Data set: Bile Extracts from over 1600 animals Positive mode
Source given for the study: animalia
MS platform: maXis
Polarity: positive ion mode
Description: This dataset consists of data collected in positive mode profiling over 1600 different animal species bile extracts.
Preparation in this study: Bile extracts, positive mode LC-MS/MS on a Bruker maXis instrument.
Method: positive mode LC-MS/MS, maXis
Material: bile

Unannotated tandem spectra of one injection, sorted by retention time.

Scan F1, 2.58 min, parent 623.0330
Peak m/z | Abundance
:-: | :-:
248.978 | 57
269.934 | 58
289.942 | 74
331.953 | 136
351.960 | 124
353.954 | 74
373.960 | 62
393.968 | 235
413.976 | 161
415.971 | 197
455.989 | 211
457.984 | 99
475.995 | 197
477.989 | 430
540.005 | 1000
541.009 | 143
558.018 | 411
623.031 | 843

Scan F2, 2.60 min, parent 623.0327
Peak m/z | Abundance
:-: | :-:
269.941 | 55
289.946 | 89
291.937 | 78
331.951 | 131
351.959 | 70
373.970 | 54
393.971 | 243
395.970 | 69
413.975 | 146
415.972 | 142
455.987 | 239
475.993 | 250
477.989 | 392
478.994 | 66
540.005 | 1000
541.003 | 88
558.019 | 320
623.033 | 787

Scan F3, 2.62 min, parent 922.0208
Peak m/z | Abundance
:-: | :-:
301.070 | 1000
302.051 | 129
302.076 | 186
303.065 | 58
922.017 | 195

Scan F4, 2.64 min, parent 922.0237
Peak m/z | Abundance
:-: | :-:
301.075 | 1000
302.067 | 114
303.034 | 45
303.071 | 86
922.020 | 189

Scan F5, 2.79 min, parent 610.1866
Peak m/z | Abundance
:-: | :-:
112.025 | 93
130.050 | 102
131.046 | 96
140.015 | 107
177.033 | 1000
178.037 | 178
181.054 | 117
231.043 | 641
235.022 | 269
243.044 | 311
245.024 | 109
245.058 | 181
246.063 | 91
288.063 | 227
306.076 | 133
384.077 | 94
421.087 | 121
476.096 | 91

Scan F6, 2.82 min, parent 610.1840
Peak m/z | Abundance
:-: | :-:
130.049 | 188
131.047 | 101
136.042 | 111
140.012 | 99
170.024 | 110
177.033 | 1000
178.034 | 127
211.073 | 123
231.043 | 853
235.020 | 171
243.045 | 383
245.055 | 282
271.022 | 106
288.059 | 100
306.068 | 116
421.088 | 173
475.063 | 85
550.124 | 95

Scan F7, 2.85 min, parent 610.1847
Peak m/z | Abundance
:-: | :-:
130.048 | 180
136.043 | 134
140.018 | 87
170.031 | 94
177.034 | 1000
179.030 | 83
193.060 | 69
211.072 | 106
231.043 | 648
232.045 | 93
235.018 | 224
243.040 | 264
245.061 | 284
271.020 | 68
288.072 | 83
306.072 | 102
421.085 | 121
475.088 | 74

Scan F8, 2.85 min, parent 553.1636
Peak m/z | Abundance
:-: | :-:
130.049 | 466
136.040 | 344
140.016 | 283
177.035 | 166
177.999 | 387
186.020 | 307
188.038 | 219
193.049 | 155
199.070 | 426
231.047 | 209
232.031 | 158
243.043 | 772
245.051 | 309
249.054 | 1000
251.055 | 153
265.022 | 206
289.028 | 162
364.063 | 277

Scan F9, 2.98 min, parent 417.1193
Peak m/z | Abundance
:-: | :-:
107.086 | 50
149.020 | 48
156.964 | 61
189.093 | 44
197.096 | 50
205.107 | 61
210.014 | 40
226.131 | 41
255.001 | 72
255.025 | 154
255.063 | 1000
256.060 | 135

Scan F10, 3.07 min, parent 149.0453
Peak m/z | Abundance
:-: | :-:
102.969 | 125
104.987 | 118
115.003 | 551
117.001 | 134
133.013 | 1000
134.006 | 132
149.045 | 117

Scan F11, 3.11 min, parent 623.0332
Peak m/z | Abundance
:-: | :-:
289.945 | 84
290.929 | 57
329.956 | 74
331.953 | 188
351.962 | 76
353.956 | 91
393.966 | 254
413.977 | 175
415.974 | 147
455.988 | 227
457.983 | 74
475.992 | 206
477.990 | 392
478.984 | 62
540.007 | 1000
541.008 | 83
558.014 | 403
623.035 | 849

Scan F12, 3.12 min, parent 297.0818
Peak m/z | Abundance
:-: | :-:
225.046 | 259
226.046 | 147
227.036 | 44
248.992 | 62
265.021 | 151
266.018 | 46
266.999 | 630
267.997 | 104
268.994 | 59
281.052 | 210
282.053 | 91
283.029 | 1000
284.024 | 256
285.028 | 177
